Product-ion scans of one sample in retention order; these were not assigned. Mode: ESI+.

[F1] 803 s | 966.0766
strong (>30%): 335.2604 962.5807 497.3087 833.4418 335.1555 832.4507 831.4513
medium (5-30%): 261.2218 336.2626 659.3698 963.5773 337.1532 660.3675 333.1527 332.1494 225.0478 479.3090 336.1577

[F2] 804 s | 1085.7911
strong (>30%): 614.4686 146.0907

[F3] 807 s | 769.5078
strong (>30%): 184.0739 767.4749 489.2375
medium (5-30%): 491.2619 506.3852 277.1796 519.2891 490.2492 313.2681 491.2023 767.2834 91.0562 185.0679 200.1484 217.2023

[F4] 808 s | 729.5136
strong (>30%): 184.0747
medium (5-30%): 307.2250 341.3095 281.1768 105.0709 149.1338 262.2506 277.1773 133.1017 552.4982 121.1000 261.2258 207.1383 570.5153 107.0905 185.0789 303.2349 547.4405

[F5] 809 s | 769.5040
strong (>30%): 767.4698 184.0737
medium (5-30%): 489.2479 491.2598 519.2880 313.2735 277.1859 337.2730 197.0201 657.4657 490.2674 335.2502 520.2899 437.2048 147.1211 82.0401
weak (<5%): 261.2261 333.2461

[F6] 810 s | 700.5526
strong (>30%): 248.2375 262.2531
medium (5-30%): 184.0748 249.2417 236.2373 266.2484 502.4689 280.2629 520.4791 263.2528 575.5027 250.2546 503.4689 521.4738 505.4775 95.0864 573.4860 219.2125

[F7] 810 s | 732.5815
strong (>30%): 552.4974 280.2639 262.2564 184.0742 298.2730 553.5031
medium (5-30%): 534.4839 570.5118 571.5154 263.2515 554.5096 272.2627 277.1831 109.1014 281.2698 316.2857 250.2538 535.4822

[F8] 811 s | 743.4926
strong (>30%): 491.2653 493.2755 184.0780 492.2655 307.2238
medium (5-30%): 233.1945 333.2479 469.2669 494.2773 109.1008 149.1385 215.1811 613.4861 189.1226 565.4159 601.5298 261.2187 571.4756

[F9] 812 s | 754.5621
strong (>30%): 184.0749
medium (5-30%): 314.2784 185.0761 627.4719
weak (<5%): 259.2143 343.2873 629.4568 125.0021 531.3942 613.4368 387.2890 173.1236 242.2021 333.2443 494.3826 342.2821 123.0401 147.1211

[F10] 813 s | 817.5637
strong (>30%): 184.0697 521.3118 522.3073 537.3073 814.5084 311.0920
medium (5-30%): 537.2780 523.2839 97.0328 185.0597 186.0870 520.2894 619.2933

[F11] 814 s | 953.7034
strong (>30%): 184.0710 951.6042 335.2577

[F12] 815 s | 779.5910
strong (>30%): 184.0736 615.4980
medium (5-30%): 616.5034 341.3085 259.2060 342.2858 333.2483 261.2205 309.2455 147.1219 241.1917 617.5088 95.0872
weak (<5%): 319.2316 171.1196 331.2664 653.4327 523.4563

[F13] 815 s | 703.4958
strong (>30%): 184.0756 262.2543 248.2383
medium (5-30%): 263.2573 502.4557 503.4714 575.5113 520.4705 185.0744 249.2375 236.2425 250.2572 491.4621 266.2493 701.5587 119.0864
weak (<5%): 683.5397 313.2726

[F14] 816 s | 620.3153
strong (>30%): 540.0065 561.2853 558.0167 477.9900
medium (5-30%): 562.2877 475.9935 393.9712 455.9883 415.9741 413.9769 541.0086 331.9537 593.2791 351.9617 461.2338 289.9449 533.2546
weak (<5%): 353.9556

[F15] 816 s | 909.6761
strong (>30%): 305.9727 744.4658

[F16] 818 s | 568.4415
strong (>30%): 145.1028 133.1025 197.1360 157.1036 209.1342 159.1186 171.1193 211.1497 119.0862 173.1349 185.1331 143.0862 131.0866 199.1502 175.1487 169.1020 183.1187
medium (5-30%): 187.1481

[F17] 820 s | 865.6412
strong (>30%): 163.0698

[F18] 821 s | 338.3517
strong (>30%): 135.1170 149.1335 107.0861 121.1020 95.0857 97.1013 114.0917 109.1020 100.0761 321.3159 97.0653 128.1070 111.1188 111.0823 139.1135 163.1489 303.3065 93.0716

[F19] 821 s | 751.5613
strong (>30%): 313.2719 259.2057 333.2426 241.1975
medium (5-30%): 314.2748 260.2136 625.4305 175.1499 239.2339 184.0742 231.2143 589.4731 242.1939 135.1146 342.2748 107.0895 257.2433 147.1148

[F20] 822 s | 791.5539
strong (>30%): 184.0738 185.0794
medium (5-30%): 497.3161 535.2866 536.2921 788.6246 125.0014 313.2786 679.4825 498.3118 97.0690 137.1289

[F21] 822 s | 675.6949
strong (>30%): 338.3417
medium (5-30%): 339.3454 321.3152 303.3083 97.1033 114.0927 135.1182 170.1571 212.2011 109.1027 163.1508 149.1331 198.1847 111.1174 142.1255 177.1667 100.0759
weak (<5%): 95.0848

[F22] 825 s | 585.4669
strong (>30%): 147.1168 307.2264 159.1158 335.2546 161.1333 215.1798 567.4381 135.1180 558.0122 149.1326 261.2207 133.1018 163.1497 259.2061 175.1472 145.1010 119.0843 185.1333

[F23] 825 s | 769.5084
strong (>30%): 491.2634 519.2926
medium (5-30%): 492.2650 520.2940 307.2277 184.0734 127.0417 243.0846 335.2570
weak (<5%): 493.2658 469.2707 308.2285 233.1887 121.1016 185.0434 607.4360 521.2943 342.2680

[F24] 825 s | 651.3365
strong (>30%): 559.2692 619.2885 560.2726 620.2925 587.2628
medium (5-30%): 591.2996 592.3072 588.2730 473.2316 561.2651 459.2088 621.2954 549.2880 560.2195 577.2826 503.2436 531.2249 137.0548

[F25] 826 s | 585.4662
strong (>30%): 335.2592 147.1180 567.4392 307.2267 135.1179 173.1331 121.1020 133.1019 159.1178 215.1803 261.2216 109.1024 187.1491 149.1334 493.4009 145.1026 161.1336 95.0861

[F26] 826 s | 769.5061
strong (>30%): 491.2621 519.2937
medium (5-30%): 492.2650 520.2973 307.2266 493.2648
weak (<5%): 185.0428 469.2785 335.2558 243.0875 145.0499 308.2303 184.0756 121.1005

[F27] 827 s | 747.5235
strong (>30%): 307.2274 335.2586
medium (5-30%): 585.4518 261.2239 215.1805 135.1170 147.1184 308.2320 121.1022 109.1022 133.1030 586.4515 149.1342 173.1348 336.2601 233.1911 161.1344 145.1026

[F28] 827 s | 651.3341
strong (>30%): 559.2696 619.2917 560.2724
medium (5-30%): 620.2945 587.2672 588.2668 561.2779 577.2772 549.2840 459.2180 591.2971
weak (<5%): 473.2324 621.3008 503.2448 485.2332 513.2273 578.2811 592.3026

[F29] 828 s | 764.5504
strong (>30%): 307.2266 184.0746 335.2573
medium (5-30%): 336.2602 215.1791 261.2223 185.0776 308.2273 135.1187 567.4417 233.1890 161.1361 147.1172 109.1025 186.0782 491.2656 173.1356 121.1031

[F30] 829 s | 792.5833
strong (>30%): 184.0740
medium (5-30%): 179.1468 337.2742 335.2560 307.2286 277.2198 185.0791 614.4857 351.2531 215.1770 107.0868 338.2768 336.2599 613.4767 121.1020 109.0983 145.1023 189.1254

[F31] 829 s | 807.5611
strong (>30%): 184.0746
medium (5-30%): 335.2584 307.2272 185.0776
weak (<5%): 261.2230 215.1802 336.2579 567.4398 135.1190 308.2273 233.1935 149.1336 121.1018 125.0001 585.4517 133.1018 109.1010 173.1330

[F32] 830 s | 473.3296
strong (>30%): 361.1929 305.1313 249.0690 362.1954
medium (5-30%): 306.1354 250.0789 417.2599 147.1182
weak (<5%): 417.2043 363.1731 131.0919 231.1698

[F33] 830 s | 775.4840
strong (>30%): 772.4969 307.2298 335.2599 469.2833 121.1011 771.4987
medium (5-30%): 184.0756 773.4929 308.2292 135.1156 381.1526 233.1906 470.2822 667.4523 382.1714 335.1495 311.0810 492.2659

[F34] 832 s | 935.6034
strong (>30%): 769.4893 770.4980 657.3541
medium (5-30%): 658.3563 681.3430 491.2584 773.4893 774.5222 773.5241 682.3605 933.1758 336.2628 313.2671 311.2545 682.3000 277.1335

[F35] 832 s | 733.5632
strong (>30%): 184.0746 304.2621 623.4347
medium (5-30%): 277.1959 731.4736 621.4956 139.1163 278.1859 109.1029 296.1980 134.9872 292.2050 599.4882 187.1554 98.9848 601.5056 625.4348 507.3957

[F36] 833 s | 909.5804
strong (>30%): 653.3124 769.4865 659.3625
medium (5-30%): 654.3123 770.4904 747.4955 660.3715 313.2752 655.3202 335.2608 311.2607 305.9881 653.2486 307.2307 661.3633 347.0926 627.4550
weak (<5%): 365.1115

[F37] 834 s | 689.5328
strong (>30%): 575.5041 576.5090
medium (5-30%): 577.5185 239.2377 240.2134 263.2369 313.2763 107.0860 95.0845 337.2868 123.1157 409.2096

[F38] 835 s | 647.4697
strong (>30%): 335.1857 391.2068 645.4905
medium (5-30%): 336.1869 313.2722 392.2143 519.4025 281.1750 155.0112 337.1856 95.0896 644.2891 161.1120

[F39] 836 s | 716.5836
strong (>30%): 536.5068 262.2527 316.2875 280.2623 537.5051 298.2719 554.5110
medium (5-30%): 184.0746 299.2810 555.5165 263.2392 518.5004 256.2661 622.0344 291.1953 602.4409 277.1731 281.2718

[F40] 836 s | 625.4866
strong (>30%): 622.0296 623.0319
medium (5-30%): 540.0051 541.0103 477.9902
weak (<5%): 558.0153 393.9729 277.1810 455.9893 475.9935 413.9757 331.9538 415.9721 478.9887 559.0205 137.0621 476.9987 289.9437

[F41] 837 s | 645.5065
strong (>30%): 335.1807 277.1810 519.4033 347.2646 333.2158 313.2777 520.4109 336.1955 391.2058 79.0578 121.0754 147.1155 407.2935 149.1380

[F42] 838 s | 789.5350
strong (>30%): 184.0745
medium (5-30%): 185.0792
weak (<5%): 533.2736 786.6050 497.3110 313.2778 524.3789 86.1027 498.3180 98.9863 148.0010 787.5265

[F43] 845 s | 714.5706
strong (>30%): 262.2536
medium (5-30%): 263.2566 250.2537 280.2641 516.4784
weak (<5%): 534.4883 272.2593 245.2281 281.2663 233.2271 517.4809 264.2616 518.4922 251.2578 121.1028 504.4751 133.1024 535.4929

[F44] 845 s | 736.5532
strong (>30%): 627.4545 482.3071 342.2791 184.0709 134.9827 282.2849 628.4756 574.4821 320.2584 621.4764 623.4192

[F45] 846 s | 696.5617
strong (>30%): 262.2544
medium (5-30%): 263.2576 516.4714 280.2643 245.2278 250.2533 622.0345
weak (<5%): 272.2592 121.1016 534.4766 518.4901 264.2659 504.4759 233.2254 517.4719 113.0026 254.2465 247.2355

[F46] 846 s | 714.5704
strong (>30%): 262.2537
medium (5-30%): 263.2568 516.4765 280.2641 250.2537 534.4872 517.4802 272.2591
weak (<5%): 233.2274 518.4905 535.4910 504.4767 245.2276 696.5416 281.2672 251.2567 264.2631 121.1023

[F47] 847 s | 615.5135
strong (>30%): 335.2598 337.2728 597.4892 261.2217 149.1345 135.1179 173.1337 541.4662 339.2958 163.1494 147.1172 95.0873 109.1006 145.1017 598.4852 187.1507 107.0840
medium (5-30%): 175.1471

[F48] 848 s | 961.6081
strong (>30%): 683.3627 681.3488 799.5282
medium (5-30%): 684.3740 682.3536 336.2613 347.0879 685.3749 365.1079 800.5486 683.2916 598.4943 736.5182 519.2858

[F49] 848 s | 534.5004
strong (>30%): 262.2536
medium (5-30%): 280.2632 250.2563 263.2570 282.2767 281.2939 94.0610
weak (<5%): 233.2260 135.1167 95.0719 245.2273 281.2654 147.1186 163.0706 82.0667 122.0969 161.1361 516.4577

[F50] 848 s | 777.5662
strong (>30%): 337.2743 335.2612
medium (5-30%): 184.0765 615.4979 261.2227 336.2623 338.2794 616.5118 259.2090 263.2369 133.1009 135.1188 121.1024 262.2290 653.4639 597.4937 173.1322 107.0864

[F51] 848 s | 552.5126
strong (>30%): 262.2550
medium (5-30%): 250.2552 263.2558 280.2613 145.1042 209.1301 108.0872 147.1190 159.1166 171.1121 109.1041 133.1040 93.0744 157.1000 121.1028 201.1643 105.0693 107.0877

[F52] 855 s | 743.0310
strong (>30%): 262.2533 184.0746
medium (5-30%): 516.4789 263.2554 414.2123 739.5433 280.2639 250.2553 426.2216 628.4602 357.1931 517.4889 416.2082 696.5385 627.4615 354.1980 355.2031 223.1049

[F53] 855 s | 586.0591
strong (>30%): 558.0146
medium (5-30%): 475.9895 131.0870 557.9386 393.9801 160.0837 203.1456 185.1289 197.1337 455.9854 121.1029 187.1508 297.1830 559.0214 159.1162 165.0937 105.0704 125.9938

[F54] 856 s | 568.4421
strong (>30%): 145.1024 157.1024 119.0860 197.1335 185.1339 133.1026 209.1341 183.1184 173.1343 147.1175 175.1497 159.1171 211.1495 169.1027 143.0850 131.0873 187.1472 171.1180

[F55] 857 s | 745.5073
strong (>30%): 491.2613 184.0759 495.2928
medium (5-30%): 550.5175 492.2766 617.4593 496.2939 262.2479 493.2732 469.2826 307.2298 244.2295 551.5217 127.0419 203.0542 311.2524 324.3222 97.0287

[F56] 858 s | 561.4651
strong (>30%): 559.3948 311.2563 135.1178 215.1796 303.1556 543.4409
medium (5-30%): 233.1905 247.1311 307.2265 121.1005 312.2647 109.1041 205.1908 173.1324 469.4001 133.1015 219.2127 149.1326

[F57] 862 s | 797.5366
strong (>30%): 184.0743 795.5060 519.2919
medium (5-30%): 517.2682 445.2646 657.5042 519.2496 127.0427 335.2543 331.2775 185.0757 668.4571 317.2661 385.2694

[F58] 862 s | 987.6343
strong (>30%): 682.3580 709.3806 681.3381
medium (5-30%): 710.3778

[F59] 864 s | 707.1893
strong (>30%): 184.0746 595.4722 134.9811 597.4830 357.0706 299.0634
medium (5-30%): 596.4796 575.4993 223.0659 121.1049 705.5287 358.0652 225.0605 573.4845 95.0879 431.0968 598.4815 301.0602

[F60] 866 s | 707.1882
strong (>30%): 357.0673 301.0598 299.0626 356.0717 361.0265 355.0679 223.0642 285.0108 359.0319 595.4714 225.0598 134.9823 184.0737 300.0606
medium (5-30%): 360.0254 226.0526 227.0377 597.4805

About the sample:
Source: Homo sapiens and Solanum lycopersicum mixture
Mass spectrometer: maXis
Study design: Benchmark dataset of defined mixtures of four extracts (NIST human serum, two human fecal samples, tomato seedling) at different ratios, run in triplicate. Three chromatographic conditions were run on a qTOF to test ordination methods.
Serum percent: 0
Material: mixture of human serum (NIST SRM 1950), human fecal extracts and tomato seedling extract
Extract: 70/30 methanol/water, SPE Oasis HLB
Study: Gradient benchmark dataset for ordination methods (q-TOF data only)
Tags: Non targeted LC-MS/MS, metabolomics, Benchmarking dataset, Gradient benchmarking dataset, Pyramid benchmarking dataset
